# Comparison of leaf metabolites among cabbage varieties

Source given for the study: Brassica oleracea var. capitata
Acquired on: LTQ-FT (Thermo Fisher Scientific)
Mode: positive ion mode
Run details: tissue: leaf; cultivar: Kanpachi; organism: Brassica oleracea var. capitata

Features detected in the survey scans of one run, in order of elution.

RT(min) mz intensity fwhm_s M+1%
18.94 369.114 9.7e3 13 -
18.94 223.469 8.6e3 26 -
18.97 387.118 1.1e4 11 -
18.97 1101.769 9.6e3 16 -
19.02 470.165 3.0e4 9 -
19.02 487.192 2.3e4 9 -
19.02 142.097 6.9e3 20 -
19.06 551.351 2.2e4 24 -
19.06 249.206 1.7e4 22 -
19.06 195.088 8.4e3 52 -
19.09 332.169 1.9e4 8 -
19.09 239.211 7.5e3 26 -
19.09 223.472 6.5e3 19 -
19.09 378.017 5.4e3 20 -
19.15 224.185 1.6e4 18 -
19.15 308.000 1.0e4 18 -
19.15 609.234 8.0e3 95 -
19.19 432.280 3.3e4 11 -
19.19 1102.620 7.8e3 32 -
19.24 541.280 1.9e4 19 -
19.27 404.152 3.3e4 12 -
19.27 381.035 2.4e4 25 -
19.27 294.264 1.1e4 39 -
19.27 142.097 1.1e4 24 -
19.27 810.338 4.3e3 18 -
19.31 538.191 2.3e4 7 -
19.31 1140.654 1.0e4 33 -
19.31 223.471 9.5e3 12 -
19.31 1123.597 7.3e3 45 -
19.34 310.162 4.2e4 11 -
19.34 310.158 2.9e4 9 -
19.34 404.144 1.8e4 7 -
19.37 1003.974 1.5e4 5 -
19.40 198.185 1.0e4 32 -
19.40 294.263 8.6e3 28 -
19.43 249.206 1.6e4 37 -
19.48 387.197 3.3e4 9 -
19.51 811.439 9.6e3 37 -
19.51 811.901 8.1e3 20 -
19.51 540.927 6.6e3 20 -
19.55 541.279 1.5e4 13 -
19.55 199.029 1.2e4 37 -
19.55 235.173 8.2e3 95 -
19.58 469.347 1.1e4 33 -
19.58 143.118 7.8e3 37 -
19.58 818.396 7.2e3 48 -
19.61 198.185 1.3e4 33 -
19.61 142.097 7.6e3 13 -
19.61 540.590 4.4e3 18 -
19.70 470.357 2.5e4 141 -
19.70 381.026 5.6e3 32 -
19.73 812.419 1.3e4 37 -
19.73 142.097 9.1e3 13 -
19.77 382.029 2.0e4 24 -
19.77 1119.767 1.0e4 10 -
19.77 267.236 6.2e3 21 -
19.80 810.453 9.0e3 172 -
19.83 1120.647 5.9e3 20 -
19.83 266.235 5.3e3 26 -
19.83 640.285 5.1e3 17 -
19.83 1101.764 4.7e3 20 -
19.87 224.185 1.8e4 26 -
19.87 494.148 1.5e4 13 -
19.92 1139.651 1.5e4 76 -
19.92 810.954 7.1e3 56 -
19.95 249.206 1.5e4 19 -
19.95 308.000 1.0e4 21 -
19.95 236.177 3.1e3 19 -
19.99 324.207 8.3e3 34 -
20.09 551.351 2.0e4 32 -
20.09 811.900 7.3e3 22 -
20.09 143.118 6.0e3 13 -
20.09 378.050 6.0e3 13 -
20.14 308.000 1.2e4 11 -
20.14 294.264 9.6e3 49 -
20.14 1133.740 5.5e3 11 -
20.17 339.107 2.6e4 8 -
20.17 195.087 7.7e3 44 -
20.21 726.359 1.3e4 40 -
20.21 607.264 1.3e4 46 -
20.27 551.853 1.6e4 42 -
20.27 540.593 7.3e3 17 63
20.31 377.032 1.4e4 265 -
20.36 382.029 2.0e4 48 -
20.36 380.038 1.3e4 24 -
20.39 249.206 1.6e4 11 -
20.43 341.132 1.2e4 10 -
20.43 469.347 8.2e3 28 -
20.46 772.266 2.7e4 8 -
20.46 391.284 8.0e3 26 -
20.49 560.269 4.2e4 6 -
20.49 811.440 8.8e3 41 -
20.49 1123.592 6.2e3 23 -
20.58 611.214 5.2e3 22 -
20.61 239.211 7.2e3 48 -
20.65 142.097 1.3e4 13 -
20.65 223.474 1.0e4 69 -
20.65 1102.621 6.3e3 53 -
20.68 249.206 1.5e4 35 -
20.68 308.000 1.3e4 32 -
